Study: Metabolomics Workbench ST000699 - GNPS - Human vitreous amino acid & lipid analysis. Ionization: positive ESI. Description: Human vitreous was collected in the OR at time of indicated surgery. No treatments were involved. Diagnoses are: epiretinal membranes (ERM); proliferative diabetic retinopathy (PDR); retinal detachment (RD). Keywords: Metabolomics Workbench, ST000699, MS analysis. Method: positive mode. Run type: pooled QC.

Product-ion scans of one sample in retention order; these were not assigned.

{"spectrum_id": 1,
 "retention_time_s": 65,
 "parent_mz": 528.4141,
 "mz_values": [88.1116,89.0598,133.0863,177.1085,177.1204,221.1413,279.2390,283.1825,297.2402,315.2469,351.2485,371.2240,387.2549,423.9553,439.3505,472.1246,475.3726,493.3896,511.2532,511.3844,528.4102],
 "intensity_values": [0.01,0.03,0.07,0.03,0.01,0.03,0.03,0.01,0.03,0.02,0.02,0.18,0.02,0.04,0.02,0.01,0.02,0.07,0.02,0.30,1.00]}

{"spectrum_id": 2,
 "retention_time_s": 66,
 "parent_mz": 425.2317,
 "mz_values": [99.0400,119.0867,133.0652,145.1012,159.1189,169.0983,169.1046,187.1107,233.1295,275.1655,282.9719,291.1617,342.9516,343.2209,352.1283,364.9571,425.2281],
 "intensity_values": [0.17,0.17,0.16,0.04,0.63,0.24,0.09,1.00,0.10,0.39,0.11,0.12,0.06,0.19,0.49,0.13,0.94]}

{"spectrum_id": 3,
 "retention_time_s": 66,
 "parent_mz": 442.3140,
 "mz_values": [88.1106,119.0878,123.0624,133.0577,135.0784,147.1143,155.0079,163.1521,175.1118,187.1101,207.0969,219.1443,221.1446,231.1712,262.3154,263.1243,275.1564,275.1986,301.1425,397.1805,397.2015,419.1524,425.2607,425.2883,425.3267,425.3401,425.3688,442.3140],
 "intensity_values": [0.14,0.16,0.08,0.11,0.14,0.09,0.09,0.12,0.21,0.10,0.14,0.11,0.14,0.15,0.12,0.37,0.08,0.55,0.12,0.14,0.29,0.10,0.10,1.00,0.20,0.10,0.52,0.87]}

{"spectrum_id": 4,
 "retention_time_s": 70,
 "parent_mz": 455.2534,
 "mz_values": [59.0630,455.2530],
 "intensity_values": [1.00,0.81]}

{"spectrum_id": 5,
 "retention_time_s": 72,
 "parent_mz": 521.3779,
 "mz_values": [124.9993,184.0728,185.0758,503.3318],
 "intensity_values": [0.04,1.00,0.31,0.12]}

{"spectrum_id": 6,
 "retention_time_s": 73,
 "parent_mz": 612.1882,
 "mz_values": [223.0490,279.1147,335.1769,483.0248,539.0958,595.1568,612.1880],
 "intensity_values": [0.04,0.17,0.13,0.07,0.22,1.00,0.48]}

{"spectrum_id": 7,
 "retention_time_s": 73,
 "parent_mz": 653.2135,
 "mz_values": [59.0623,593.3021,653.2147],
 "intensity_values": [0.15,0.21,1.00]}

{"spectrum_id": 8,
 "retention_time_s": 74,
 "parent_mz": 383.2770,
 "mz_values": [59.0627,121.0680,131.0819,133.0631,157.0983,165.0918,231.0997,231.1127,233.1178,249.1110,271.1561,301.1444,322.9891,341.0020,367.2053,383.2821],
 "intensity_values": [0.25,0.17,0.05,0.87,0.26,0.05,0.50,0.08,0.21,0.65,0.73,1.00,0.50,0.15,0.16,0.64]}

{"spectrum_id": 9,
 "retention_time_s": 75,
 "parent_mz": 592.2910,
 "mz_values": [104.1079,236.9855,343.1996,429.1644,447.1758,450.1638,473.1959,476.2337,476.2490,532.2344,532.2787,533.2610,562.2991],
 "intensity_values": [0.34,0.16,0.12,0.09,0.09,0.12,0.19,0.06,0.09,0.32,0.64,1.00,0.83]}

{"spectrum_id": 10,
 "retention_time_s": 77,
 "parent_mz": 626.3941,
 "mz_values": [104.1085,184.0733,461.2098,550.3260,566.3030,568.3397,626.3948],
 "intensity_values": [0.04,0.10,0.07,0.06,0.06,1.00,0.12]}

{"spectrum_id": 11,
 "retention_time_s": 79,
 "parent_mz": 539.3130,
 "mz_values": [86.0977,104.1073,162.9471,184.0730,192.9563,240.0972,319.1941,337.2109,337.2740,399.1578,439.1873,443.1842,443.2524,455.1858,473.1960,499.2101,500.7685,502.2627,502.3281,504.4121,509.7763,520.3427,521.4171,537.5803,537.6052,539.3129],
 "intensity_values": [0.01,0.08,0.01,0.02,0.01,0.02,0.05,0.01,0.03,0.01,0.01,0.01,0.01,0.08,0.02,0.02,0.01,0.02,0.13,0.01,0.05,0.02,0.01,0.01,0.01,1.00]}

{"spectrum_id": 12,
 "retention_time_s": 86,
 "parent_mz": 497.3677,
 "mz_values": [124.9994,184.0732,185.0762,479.3318],
 "intensity_values": [0.04,1.00,0.31,0.08]}

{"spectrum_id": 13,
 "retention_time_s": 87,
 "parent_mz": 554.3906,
 "mz_values": [184.0726,496.3393,554.3908],
 "intensity_values": [0.53,1.00,0.10]}

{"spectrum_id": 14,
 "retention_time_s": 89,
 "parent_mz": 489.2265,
 "mz_values": [57.0720,59.0617,109.1008,119.0832,127.1113,327.2543,328.2531,416.2170,429.2081,471.3904,472.2688,489.2241],
 "intensity_values": [0.09,0.44,0.09,0.11,0.42,0.54,1.00,0.16,0.04,0.17,0.13,0.98]}

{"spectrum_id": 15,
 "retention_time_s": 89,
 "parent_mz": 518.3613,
 "mz_values": [146.9816,313.2739,459.2481],
 "intensity_values": [0.25,0.37,1.00]}

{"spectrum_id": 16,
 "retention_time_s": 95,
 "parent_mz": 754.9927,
 "mz_values": [104.1083,184.0736,459.2463,478.3295,496.3382,518.3204,754.9930],
 "intensity_values": [0.05,0.06,0.23,0.07,0.85,1.00,0.29]}

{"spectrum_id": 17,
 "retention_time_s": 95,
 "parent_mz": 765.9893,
 "mz_values": [104.1073,459.2491,518.3214,765.9805],
 "intensity_values": [0.04,0.26,1.00,0.21]}

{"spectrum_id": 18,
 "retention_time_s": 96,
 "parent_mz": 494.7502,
 "mz_values": [104.1112,184.0751,228.9959,435.1763,477.3574],
 "intensity_values": [0.50,1.00,0.21,0.59,0.21]}

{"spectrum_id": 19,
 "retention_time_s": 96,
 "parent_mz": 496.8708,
 "mz_values": [86.0980,104.1085,125.0005,184.0738,313.2744,478.3302],
 "intensity_values": [0.06,0.23,0.09,1.00,0.07,0.37]}

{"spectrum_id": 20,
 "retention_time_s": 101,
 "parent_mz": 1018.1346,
 "mz_values": [104.1083,184.0718,478.3308,496.3377,504.3398,518.3234,519.3177,522.3540,523.3591,625.4501,1018.1412],
 "intensity_values": [0.05,0.23,0.10,1.00,0.07,0.11,0.05,0.82,0.04,0.06,0.66]}

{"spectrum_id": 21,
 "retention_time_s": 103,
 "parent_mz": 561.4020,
 "mz_values": [59.0633,104.1069,105.1118,501.2376,502.2412,505.2794,543.4110,544.3751,544.3915,559.5079,561.4022],
 "intensity_values": [0.02,0.04,0.01,0.03,0.20,0.01,0.01,0.01,0.01,0.01,1.00]}

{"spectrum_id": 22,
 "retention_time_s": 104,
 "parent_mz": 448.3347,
 "mz_values": [89.0601,133.0846,155.0979,175.1062,177.1139,221.1413,243.1550,253.0281,340.2094,348.7256,389.2670,431.2140,431.2400,439.8373,448.3413],
 "intensity_values": [0.14,0.09,0.04,0.05,0.20,0.04,0.05,0.03,0.57,0.55,0.31,0.75,0.04,0.14,1.00]}

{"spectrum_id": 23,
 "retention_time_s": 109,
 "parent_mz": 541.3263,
 "mz_values": [104.1070,184.0769,219.1712,240.1026,296.0586,299.2645,316.9529,321.2075,339.2904,457.1972,457.2114,481.1750,481.3574,482.3698,483.3618,500.1992,500.2250,501.2256,504.2875,504.3249,504.3488,505.4189,506.4158,511.7964,522.3597,523.3682,523.4326,541.3312],
 "intensity_values": [0.12,0.03,0.03,0.03,0.02,0.03,0.03,0.04,0.03,0.02,0.03,0.05,0.05,0.02,0.06,0.05,0.01,0.02,0.01,0.02,0.13,0.05,0.03,0.04,0.01,0.03,0.05,1.00]}

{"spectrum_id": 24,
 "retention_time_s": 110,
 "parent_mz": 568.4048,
 "mz_values": [184.0730,492.3455,509.2644,510.3547,568.4088],
 "intensity_values": [0.31,0.06,0.04,1.00,0.14]}

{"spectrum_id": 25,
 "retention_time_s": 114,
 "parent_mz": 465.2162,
 "mz_values": [119.0854,131.0835,165.0448,167.0595,197.0723,220.1249,223.1477,225.0696,235.1481,237.1648,259.0095,281.1075,299.1238,313.1323,331.1463,465.2194],
 "intensity_values": [0.13,0.06,0.09,0.05,0.12,0.34,0.17,0.08,1.00,0.38,0.05,0.12,0.12,0.13,0.57,0.24]}

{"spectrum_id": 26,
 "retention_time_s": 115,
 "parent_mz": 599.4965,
 "mz_values": [319.1946,337.2055],
 "intensity_values": [1.00,0.19]}

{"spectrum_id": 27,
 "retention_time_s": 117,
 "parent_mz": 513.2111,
 "mz_values": [457.1522,513.2144],
 "intensity_values": [1.00,0.30]}

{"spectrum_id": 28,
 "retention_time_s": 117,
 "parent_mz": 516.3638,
 "mz_values": [57.0728,104.1066,127.1118,327.2541,355.2851,413.2644,457.2900,516.3648],
 "intensity_values": [0.04,0.04,0.06,0.56,0.86,0.06,0.55,1.00]}

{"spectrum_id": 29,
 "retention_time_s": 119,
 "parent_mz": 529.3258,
 "mz_values": [59.0628,104.1072,133.0878,184.0718,316.9529,327.2877,328.2033,329.2074,330.2076,366.1937,433.1985,445.2054,463.1980,470.2762,471.3445,473.1328,488.2095,489.2294,490.7889,492.2673,492.2829,492.3418,494.3992,499.7899,512.4081,527.6207,527.6452,529.3306],
 "intensity_values": [0.01,0.08,0.01,0.01,0.02,0.02,0.01,0.04,0.02,0.01,0.02,0.03,0.01,0.05,0.01,0.15,0.01,0.02,0.02,0.01,0.01,0.12,0.01,0.06,0.01,0.01,0.02,1.00]}

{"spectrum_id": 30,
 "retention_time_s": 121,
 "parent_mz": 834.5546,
 "mz_values": [104.1071,355.0699,435.1813,451.2268,473.2664,473.3008,504.3383,532.3372,554.3140,774.2985,817.3354,834.5639],
 "intensity_values": [0.03,0.03,0.04,0.11,0.17,0.03,0.06,0.70,0.07,0.05,0.05,1.00]}

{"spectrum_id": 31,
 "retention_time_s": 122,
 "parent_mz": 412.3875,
 "mz_values": [59.0624,60.0653,88.1144,100.1239,149.0974,351.9729,353.2212,412.3875],
 "intensity_values": [0.55,0.02,0.06,0.05,0.04,0.09,0.09,1.00]}

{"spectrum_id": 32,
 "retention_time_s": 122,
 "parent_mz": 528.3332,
 "mz_values": [89.0605,90.0617,133.0863,134.0895,135.0909,177.1112,178.1137,179.1215,239.1564,284.1785,285.1863,311.1949,327.2042,328.2040,329.2085,455.1300,469.2499,469.2756,472.1224,475.3749,485.2595,487.2061,510.4025,511.1859,511.2058,511.4077,511.4262,528.3407],
 "intensity_values": [0.27,0.07,0.40,0.18,0.12,0.05,0.11,0.11,0.09,0.04,0.06,0.04,0.47,0.89,0.86,0.12,0.04,0.56,0.06,0.04,0.04,0.06,0.07,0.15,0.05,0.17,0.13,1.00]}

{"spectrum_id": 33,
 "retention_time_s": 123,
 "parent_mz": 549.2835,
 "mz_values": [59.0629,119.0852,120.0892,133.0651,263.1273,264.1340,398.2026,412.1853,531.2804,532.2765],
 "intensity_values": [0.06,0.32,0.10,0.07,0.06,0.05,0.08,0.06,0.05,1.00]}

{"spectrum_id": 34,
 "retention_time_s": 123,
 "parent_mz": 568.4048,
 "mz_values": [59.0633,184.0735,492.3395,510.3547,568.3988],
 "intensity_values": [0.05,0.13,0.08,1.00,0.14]}

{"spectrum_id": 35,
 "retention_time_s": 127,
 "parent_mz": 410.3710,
 "mz_values": [59.0625,59.0742,71.0538,88.1120,149.0166,191.1109,207.1337,369.2078,393.3011,393.3319],
 "intensity_values": [1.00,0.15,0.22,0.12,0.32,0.37,0.19,0.89,0.66,0.53]}

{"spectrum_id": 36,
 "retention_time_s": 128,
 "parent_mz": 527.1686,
 "mz_values": [184.0719,185.0733,205.0402,223.0478,224.0550,241.0629,327.2036,397.0701,398.0760,453.1200,454.1250,471.1007,508.3595,509.4070,510.1849,527.1730],
 "intensity_values": [0.07,0.05,0.03,0.03,0.06,0.05,0.09,0.03,0.04,0.06,0.19,0.18,0.02,0.03,0.49,1.00]}

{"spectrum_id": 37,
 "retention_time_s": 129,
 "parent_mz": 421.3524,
 "mz_values": [71.0876,89.0602,89.0655,133.0892,177.1083,198.9634,214.9546,239.1500,256.9607,257.0028,283.1499,320.1982,326.0415,338.2108,338.9633,356.9675],
 "intensity_values": [0.09,0.27,0.15,0.55,0.05,0.06,0.13,1.00,0.16,0.33,0.15,0.29,0.17,0.04,0.38,0.13]}

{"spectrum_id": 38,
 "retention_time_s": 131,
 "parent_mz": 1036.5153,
 "mz_values": [119.0854,397.1992,531.2728,548.2999,1036.5063],
 "intensity_values": [0.04,0.06,1.00,0.41,0.26]}

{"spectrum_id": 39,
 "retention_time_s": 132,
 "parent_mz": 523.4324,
 "mz_values": [59.0629,81.0694,104.1091,184.0709,185.0755,189.1605,213.1688,243.1529,321.0286,377.0848,377.1108,433.1476,445.0183,445.4054,450.1444,451.3780,463.2132,463.3378,469.3877,487.4241,487.4428,505.3197,505.3530,505.4156,505.4314,523.4288],
 "intensity_values": [0.07,0.04,0.11,0.46,0.12,0.04,0.04,0.07,0.22,0.08,0.11,0.12,0.06,0.06,0.14,0.09,0.22,0.06,0.06,0.06,0.06,0.10,0.24,0.10,0.58,1.00]}

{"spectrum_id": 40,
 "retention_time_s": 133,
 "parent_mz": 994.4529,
 "mz_values": [377.0906,433.1518,489.2156,506.2413,546.3482,865.2791,921.3614,977.4357,994.4403],
 "intensity_values": [0.15,0.32,1.00,0.41,0.16,0.05,0.06,0.05,0.28]}

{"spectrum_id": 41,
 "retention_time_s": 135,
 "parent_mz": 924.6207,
 "mz_values": [195.1217,377.3268,394.3518,531.2750,546.3544,847.6171],
 "intensity_values": [0.33,0.60,1.00,0.06,0.13,0.04]}

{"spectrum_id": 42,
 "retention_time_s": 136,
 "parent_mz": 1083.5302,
 "mz_values": [546.3509,553.2558,827.4692,901.4788,963.5799,1004.5486,1023.6401,1083.5204],
 "intensity_values": [0.29,1.00,0.08,0.04,0.13,0.05,0.09,0.40]}

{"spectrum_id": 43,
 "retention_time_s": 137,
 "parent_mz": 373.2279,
 "mz_values": [175.0062,246.2290,263.2362,264.2389,264.2545,271.9337,271.9501,295.1953,313.2086,315.1625,338.2711,338.2883,355.2093,356.1076,356.2888],
 "intensity_values": [0.11,0.04,0.07,0.14,0.07,0.18,0.05,1.00,0.53,0.25,0.20,0.08,0.24,0.16,0.05]}

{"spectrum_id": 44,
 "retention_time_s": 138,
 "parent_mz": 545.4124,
 "mz_values": [104.1092,127.1093,155.1416,327.2259,327.2564,328.2535,355.2823,356.2871,383.3165,384.3210,485.1363,485.2877,486.2705,487.2789,528.3594,545.4144],
 "intensity_values": [0.03,0.01,0.02,0.02,0.02,0.05,0.14,0.33,0.10,0.23,0.03,0.02,0.02,0.02,0.02,1.00]}

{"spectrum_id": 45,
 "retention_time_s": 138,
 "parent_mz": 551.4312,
 "mz_values": [104.1057,119.0867,120.0898,184.0727,236.1448,237.1627,238.1653,265.1378,279.1206,295.1949,309.1286,313.2039,331.2103,400.2187,413.1922,414.1703,414.1965,478.1764,506.3650,507.3673,521.2679,522.2467,522.2762,524.3614,534.2921,551.4283],
 "intensity_values": [0.06,0.29,0.12,0.19,0.05,0.10,0.06,0.10,0.07,1.00,0.04,0.34,0.05,0.07,0.05,0.05,0.08,0.04,0.24,0.19,0.07,0.06,0.09,0.06,0.81,0.58]}

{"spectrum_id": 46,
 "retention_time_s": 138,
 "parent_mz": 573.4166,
 "mz_values": [155.1407,317.1817,356.2841,383.3127,384.3200,411.3646,412.3442,453.1825,453.2082,454.1782,471.1949,513.3204,543.3312,546.3586,554.3306,555.4412,573.4161],
 "intensity_values": [0.06,0.10,0.09,0.11,0.28,0.10,0.05,1.00,0.23,0.09,0.48,0.09,0.06,0.06,0.08,0.09,0.71]}

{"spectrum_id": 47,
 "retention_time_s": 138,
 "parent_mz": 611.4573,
 "mz_values": [184.0723,295.1931,313.2021,524.3688,551.4340,576.4713,594.4786,611.4614],
 "intensity_values": [0.07,0.24,0.10,1.00,0.20,0.08,0.05,0.06]}

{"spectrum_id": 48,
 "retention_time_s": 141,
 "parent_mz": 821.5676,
 "mz_values": [104.1096,355.2802,487.2737,524.3686,525.3645,525.3761,546.3472,547.3413,554.3371,562.3308,562.8095,565.3302,737.4318,785.4348,821.5710],
 "intensity_values": [0.03,0.02,0.12,0.08,0.07,0.10,0.38,0.13,0.06,0.08,0.03,0.03,0.15,0.07,1.00]}

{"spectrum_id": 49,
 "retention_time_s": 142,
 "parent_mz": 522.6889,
 "mz_values": [104.1070,124.9980,184.0742,258.1115,341.3055,468.3907,487.3611,487.4296,504.3550],
 "intensity_values": [0.38,0.08,1.00,0.12,0.07,0.32,0.04,0.04,0.21]}

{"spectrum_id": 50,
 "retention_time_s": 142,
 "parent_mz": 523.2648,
 "mz_values": [59.0623,105.1108,184.0706,235.1468,403.2166,463.3066,506.3589,523.2700],
 "intensity_values": [0.33,0.03,0.31,0.09,0.07,0.08,0.50,1.00]}

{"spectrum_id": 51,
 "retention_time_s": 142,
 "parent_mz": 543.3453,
 "mz_values": [86.0983,104.1071,162.9441,184.0757,236.9898,240.0238,240.0950,290.9344,316.9492,323.2270,341.2280,341.3079,373.1929,373.2061,447.2252,447.2837,459.2173,477.2336,503.2484,504.8055,506.2929,506.3598,513.8092,524.3632,541.6048,543.3458],
 "intensity_values": [0.01,0.11,0.01,0.01,0.01,0.01,0.01,0.01,0.01,0.02,0.01,0.04,0.01,0.01,0.01,0.01,0.03,0.02,0.03,0.01,0.03,0.15,0.06,0.01,0.01,1.00]}
